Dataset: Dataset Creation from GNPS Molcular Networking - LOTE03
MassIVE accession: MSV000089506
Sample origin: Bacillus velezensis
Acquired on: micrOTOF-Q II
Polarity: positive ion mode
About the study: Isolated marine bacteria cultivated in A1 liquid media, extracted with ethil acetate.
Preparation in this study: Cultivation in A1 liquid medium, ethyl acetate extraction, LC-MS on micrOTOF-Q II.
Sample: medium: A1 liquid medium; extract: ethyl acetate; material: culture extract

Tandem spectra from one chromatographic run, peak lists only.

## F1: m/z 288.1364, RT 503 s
dominant [above 20% of base peak]	125.0683
intermediate [5-20%]	118.0591; 120.0415; 132.0479; 146.0575; 195.0759; 288.1331
minor [below 5%]	121.0451; 128.0526; 153.0659

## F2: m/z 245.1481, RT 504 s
dominant [above 20% of base peak]	103.0507; 120.0781; 154.0741
intermediate [5-20%]	91.0481; 98.0504; 104.0544; 112.0244; 121.0792; 125.0685; 137.0688; 153.0668
minor [below 5%]	97.0394; 105.0655; 131.0458

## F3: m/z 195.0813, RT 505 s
dominant [above 20% of base peak]	94.0588; 95.0530; 107.0659; 108.0766; 111.0467; 116.0761; 118.0380; 121.0972; 122.0263; 124.0376; 125.0588; 137.0526; 148.0465; 149.1050

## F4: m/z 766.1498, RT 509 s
dominant [above 20% of base peak]	522.0212; 523.0241
intermediate [5-20%]	301.0684; 348.0708; 375.1285; 404.1606; 519.0475; 520.1111; 524.0397; 563.0555; 564.0671; 747.2667; 749.2507
minor [below 5%]	306.0938

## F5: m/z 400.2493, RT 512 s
dominant [above 20% of base peak]	104.0427; 120.0510; 123.0640; 263.1278; 265.0927; 267.0858; 273.1112; 338.2495; 341.1912; 381.1146; 382.1804; 384.1331; 385.1349; 398.1552

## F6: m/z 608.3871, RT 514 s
dominant [above 20% of base peak]	591.3629; 592.3661; 608.3833
intermediate [5-20%]	265.0974; 292.1208; 304.1425; 309.1680; 311.0982; 345.1392; 353.2062; 391.1324; 593.3747; 606.1716; 606.2856

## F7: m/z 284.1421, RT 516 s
dominant [above 20% of base peak]	130.0637
intermediate [5-20%]	103.0511; 131.0672
minor [below 5%]	267.1081

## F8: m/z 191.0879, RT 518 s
dominant [above 20% of base peak]	45.0534; 93.0493; 103.0439; 104.0407; 118.0640; 120.0917; 130.0556; 146.0580
intermediate [5-20%]	95.9993; 97.0709; 105.0305; 117.0542; 123.0460; 137.0777

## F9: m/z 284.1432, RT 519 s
dominant [above 20% of base peak]	130.0639
intermediate [5-20%]	103.0503; 131.0660; 284.1403

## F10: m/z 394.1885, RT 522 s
dominant [above 20% of base peak]	130.0623; 284.1411
intermediate [5-20%]	111.0500; 285.1355; 296.1381; 377.1484
minor [below 5%]	361.1179; 375.1110

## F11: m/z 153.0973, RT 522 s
dominant [above 20% of base peak]	90.9661; 94.0398; 95.0548; 96.0618; 97.0329; 123.0487
intermediate [5-20%]	98.0490; 124.0636; 136.1564
minor [below 5%]	140.8214

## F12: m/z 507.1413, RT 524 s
dominant [above 20% of base peak]	284.1384; 489.1266; 490.1284; 507.1440
intermediate [5-20%]	265.0895; 285.1320; 300.1133; 306.0892; 321.0946; 326.0820; 471.1041; 472.0871; 504.1464; 505.1755

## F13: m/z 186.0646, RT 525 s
dominant [above 20% of base peak]	126.0358
intermediate [5-20%]	97.0049; 99.0209; 112.0190; 113.0272; 127.0353; 128.0313

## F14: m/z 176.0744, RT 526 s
dominant [above 20% of base peak]	103.0503; 118.0620; 130.0636
intermediate [5-20%]	91.0462; 102.0441; 117.0593; 119.0632; 131.0710

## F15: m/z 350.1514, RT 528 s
dominant [above 20% of base peak]	130.0642
intermediate [5-20%]	103.0515; 131.0661; 136.0592; 282.0774; 333.1049
minor [below 5%]	120.0468; 126.0299; 132.0750; 332.1094

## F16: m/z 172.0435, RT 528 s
dominant [above 20% of base peak]	89.0313; 93.0308; 104.0822; 105.0198; 107.0742; 116.0449; 130.9696
intermediate [5-20%]	89.1173; 118.0201

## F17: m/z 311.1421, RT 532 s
dominant [above 20% of base peak]	91.0463; 103.0492; 107.0460; 120.0761; 136.0792; 283.1419
intermediate [5-20%]	108.0500; 114.0402; 119.0542; 130.0606; 284.1476; 293.1246; 294.1042; 309.1474

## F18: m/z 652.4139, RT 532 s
dominant [above 20% of base peak]	300.1117; 311.1327; 372.1328; 448.1535; 635.3805; 636.2701; 636.3818; 652.4122
intermediate [5-20%]	301.1180; 350.1396; 373.1304; 374.1556; 377.1705; 637.3893

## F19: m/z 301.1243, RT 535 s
dominant [above 20% of base peak]	107.0589; 120.0420; 261.1187; 267.1052; 282.0980; 299.1776
intermediate [5-20%]	103.0482; 105.0616; 110.0510; 130.0627; 135.0540; 264.1098; 283.1012; 284.1394

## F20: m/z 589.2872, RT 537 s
dominant [above 20% of base peak]	418.1957; 571.2766; 572.2774
intermediate [5-20%]	573.2783
minor [below 5%]	126.0890; 345.0648; 419.2016; 435.2641

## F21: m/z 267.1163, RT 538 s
dominant [above 20% of base peak]	106.9956; 109.0251; 120.0416; 265.1011
intermediate [5-20%]	99.0361; 103.0454; 106.0589; 110.0483; 115.0507; 122.0833; 124.0228; 138.0510; 184.0529; 250.0988

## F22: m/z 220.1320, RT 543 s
dominant [above 20% of base peak]	108.0169; 152.0578; 164.0607
intermediate [5-20%]	97.0462; 98.0313; 124.0596; 125.0429; 136.0592; 153.0560
minor [below 5%]	119.0308; 135.0292

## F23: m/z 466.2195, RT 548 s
dominant [above 20% of base peak]	152.0575; 164.0584
intermediate [5-20%]	125.0445; 136.0590; 153.0554; 220.1240; 464.1774
minor [below 5%]	124.0586

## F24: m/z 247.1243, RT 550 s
dominant [above 20% of base peak]	103.0511; 115.0515; 117.0558; 118.0628; 120.0781; 130.0629; 132.0783
intermediate [5-20%]	91.0475; 98.0537; 116.0529; 131.0632; 142.0624; 143.0737; 159.0919

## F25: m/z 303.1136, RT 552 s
dominant [above 20% of base peak]	303.1132
intermediate [5-20%]	259.0856; 260.0894; 284.1345; 285.1083; 287.0822; 288.0864
minor [below 5%]	120.0427; 130.0618; 258.0841; 271.0909; 275.1238; 286.1124; 289.0927

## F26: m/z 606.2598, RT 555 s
dominant [above 20% of base peak]	284.1026; 301.0728; 302.1167; 315.1368; 324.1046; 340.1282; 345.0842; 393.1136; 398.2300; 457.1349; 470.2598; 586.2565; 592.2550; 604.2872

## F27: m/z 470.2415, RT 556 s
dominant [above 20% of base peak]	296.0833; 430.1322; 454.1335; 468.1499
intermediate [5-20%]	120.0399; 137.0222; 265.1049; 289.0896; 297.0724; 305.1010; 412.1198; 431.1429; 436.1409; 455.1424

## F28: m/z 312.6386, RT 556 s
dominant [above 20% of base peak]	124.0366; 137.0232
intermediate [5-20%]	106.0263; 107.0117; 109.0256; 138.0260; 282.1806

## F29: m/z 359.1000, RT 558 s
dominant [above 20% of base peak]	123.0762; 359.0999
intermediate [5-20%]	103.0504; 122.0681; 124.0800; 156.0575
minor [below 5%]	109.0626; 113.0108; 143.0704; 154.0438; 176.0550; 312.1090

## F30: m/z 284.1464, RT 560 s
dominant [above 20% of base peak]	130.0639
intermediate [5-20%]	103.0509; 131.0664

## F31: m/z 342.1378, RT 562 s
dominant [above 20% of base peak]	342.1341
intermediate [5-20%]	314.1832
minor [below 5%]	115.0450; 137.0553; 282.1244; 298.0680; 300.1374; 305.1295; 315.1639; 323.1133; 324.0956; 325.1031; 327.1189; 340.1597

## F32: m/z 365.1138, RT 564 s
dominant [above 20% of base peak]	347.1030; 365.1143
intermediate [5-20%]	284.0979; 329.0856; 348.1122; 349.1274; 363.1397
minor [below 5%]	272.0921; 273.0955; 274.1115; 286.0729; 296.0887; 301.0934; 319.0980

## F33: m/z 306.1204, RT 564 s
dominant [above 20% of base peak]	103.0602; 105.0620; 107.0078; 109.0285; 110.0534; 115.0518; 120.0804; 276.0986; 287.1153; 288.1792; 289.0865; 289.9839; 290.1092; 304.1477

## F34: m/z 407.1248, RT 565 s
dominant [above 20% of base peak]	270.0757
intermediate [5-20%]	271.0782
minor [below 5%]	405.1831

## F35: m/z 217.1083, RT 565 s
dominant [above 20% of base peak]	91.0506; 92.0468; 93.0663; 96.0343; 103.0489; 104.0627; 106.0564; 116.0531; 119.0467; 120.0331; 120.0919; 127.0813; 131.0802; 189.0925

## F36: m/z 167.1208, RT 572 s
dominant [above 20% of base peak]	94.0614; 95.0586; 96.0588; 97.0732; 98.0016; 105.0594; 109.0524; 111.0956; 115.0496; 118.0383; 124.0894; 125.0757; 127.0700; 149.1376

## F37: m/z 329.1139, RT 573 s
dominant [above 20% of base peak]	120.0418; 123.0760; 256.0959; 257.0991; 282.1257; 283.1026; 284.1017; 309.1369; 310.1176; 311.1075; 313.1045; 327.1436
intermediate [5-20%]	265.1182; 312.0959

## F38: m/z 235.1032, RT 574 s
dominant [above 20% of base peak]	91.0468; 103.0516; 115.0514; 140.0482; 152.0620; 205.0796; 206.0925
intermediate [5-20%]	102.0491; 104.0481; 116.0563; 117.0543; 121.0569; 146.0652; 207.1049

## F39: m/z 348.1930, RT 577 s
dominant [above 20% of base peak]	120.0401; 253.0915; 269.0872; 271.1248; 287.1181; 301.9958; 315.1142; 316.1766; 329.1071; 329.9959; 330.1674; 331.1139; 333.1148; 346.1729

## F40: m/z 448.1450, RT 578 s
dominant [above 20% of base peak]	265.0959; 448.1423
intermediate [5-20%]	120.0428; 123.0742; 266.1000; 402.1317; 430.1356; 446.1811
minor [below 5%]	247.0890; 267.0988; 303.0804; 428.1469; 429.1208; 431.1455

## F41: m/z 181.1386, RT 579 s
dominant [above 20% of base peak]	120.0424
intermediate [5-20%]	92.0433; 94.0509; 104.0416; 108.0717; 109.0470; 115.0559; 118.0645; 121.0718; 123.0450; 129.0616; 136.0710; 147.0840; 152.1323

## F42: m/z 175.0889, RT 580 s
dominant [above 20% of base peak]	103.0356; 104.0474; 105.0349; 131.0571; 133.0389
intermediate [5-20%]	90.0375; 93.0258; 102.0435; 106.0374; 115.0431; 118.0529; 122.9390; 132.0461; 148.0672

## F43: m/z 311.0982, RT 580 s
dominant [above 20% of base peak]	104.0451; 120.0416; 137.0188; 146.0591; 275.0797; 276.0857; 292.1214; 295.1089; 309.1537
intermediate [5-20%]	119.0473; 273.1613; 282.1748; 293.1173; 294.0944

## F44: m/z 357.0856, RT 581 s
dominant [above 20% of base peak]	281.0858; 282.0933; 357.0851
intermediate [5-20%]	267.0730; 283.0915; 310.0843; 329.0887; 330.0872
minor [below 5%]	123.0773; 249.1191; 277.1020; 284.0883; 309.0916

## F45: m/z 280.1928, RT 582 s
dominant [above 20% of base peak]	262.1779; 280.1907
intermediate [5-20%]	94.0583; 122.0588
minor [below 5%]	106.0626; 109.0505; 120.0417; 123.0633; 135.0650; 136.0746; 263.1796; 264.0904; 265.1163

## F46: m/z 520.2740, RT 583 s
dominant [above 20% of base peak]	145.0751; 147.0487; 287.0748; 295.1097; 304.1724; 362.1567; 382.1514; 383.1641; 418.1970; 460.2079; 476.2258; 504.2257; 517.2686; 518.1804

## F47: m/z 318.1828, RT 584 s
dominant [above 20% of base peak]	97.0703; 111.0896; 318.1780
intermediate [5-20%]	153.1392; 300.1669
minor [below 5%]	98.0745; 109.0728; 112.0907; 120.0410; 123.0851; 138.1083; 181.1372; 286.0950; 301.1610

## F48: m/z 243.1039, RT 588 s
dominant [above 20% of base peak]	103.0504; 104.0494; 116.0476; 118.0612
intermediate [5-20%]	91.0485; 102.0409; 117.0513; 128.0438; 130.0612; 145.0739
minor [below 5%]	129.0463; 172.0877

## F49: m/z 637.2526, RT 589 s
dominant [above 20% of base peak]	637.2477
intermediate [5-20%]	116.0673; 261.0979; 281.0923; 296.0992; 328.1469; 334.1241; 346.0876; 353.1361; 354.1361; 433.1555; 501.2360; 634.2239; 635.1842

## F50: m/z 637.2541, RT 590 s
dominant [above 20% of base peak]	637.2487
intermediate [5-20%]	277.1113; 284.1203; 312.0949; 318.1678; 334.1133; 345.2330; 365.0841; 371.1171; 430.1368; 432.1595; 618.2468; 634.2087; 635.2073

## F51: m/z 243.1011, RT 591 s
dominant [above 20% of base peak]	103.0513; 104.0476; 116.0444
intermediate [5-20%]	91.0479; 102.0453; 117.0517; 118.0612; 130.0611
minor [below 5%]	145.0705

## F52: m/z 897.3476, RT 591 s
dominant [above 20% of base peak]	501.2404; 502.2352; 637.2507; 638.2534; 639.2482; 640.2621; 656.2600; 657.2612
intermediate [5-20%]	283.1823; 418.1886; 419.1875; 484.2015; 503.2277; 655.2532

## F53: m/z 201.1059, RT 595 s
dominant [above 20% of base peak]	102.0416; 104.0238; 107.0581; 115.0616; 116.0455; 117.0535; 125.0640
intermediate [5-20%]	89.0249; 94.0257; 94.0576; 95.0567; 103.0544; 108.0462; 140.0367

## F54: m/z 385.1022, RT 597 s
dominant [above 20% of base peak]	385.1060
intermediate [5-20%]	367.0963; 368.1036; 383.1775
minor [below 5%]	120.0375; 262.0669; 263.0868; 268.1071; 305.1139; 337.1267; 349.0987; 351.1089; 366.1295; 369.1299

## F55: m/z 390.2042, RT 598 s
dominant [above 20% of base peak]	388.1350; 388.2468; 390.1993
intermediate [5-20%]	109.0723; 272.0583; 309.1021; 310.0992; 329.1430; 355.0979; 370.1227; 371.1104; 372.1759; 373.0993
minor [below 5%]	311.1153

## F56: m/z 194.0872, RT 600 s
dominant [above 20% of base peak]	94.0594; 103.0504; 106.0629; 130.0630; 148.0759
intermediate [5-20%]	101.0167; 104.0505; 118.0620; 120.0673; 131.0656; 149.0780
minor [below 5%]	102.0413

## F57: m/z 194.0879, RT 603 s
dominant [above 20% of base peak]	94.0594; 103.0507; 106.0623; 130.0632; 148.0763
intermediate [5-20%]	101.0197; 104.0511; 118.0637; 120.0662; 131.0658; 149.0793
minor [below 5%]	93.0528; 102.0400

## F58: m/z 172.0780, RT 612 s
dominant [above 20% of base peak]	102.0442; 103.0461
intermediate [5-20%]	104.0523; 105.0691; 111.0765; 115.0512; 116.0556; 128.0466; 129.0510; 130.0551; 144.0788
minor [below 5%]	89.0273; 118.0623

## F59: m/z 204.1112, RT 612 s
dominant [above 20% of base peak]	90.0383; 91.0537; 102.0443; 103.0510; 104.0422; 105.0615; 106.0535; 115.0486; 116.0622; 117.0586; 127.0512; 129.0491; 143.0717; 144.0793

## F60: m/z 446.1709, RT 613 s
dominant [above 20% of base peak]	308.0949; 409.1169; 427.1280; 428.1314
intermediate [5-20%]	120.0439; 121.0306; 290.0905; 293.0901; 309.0930; 363.1138; 410.1107; 429.1320; 444.1700
minor [below 5%]	411.1234
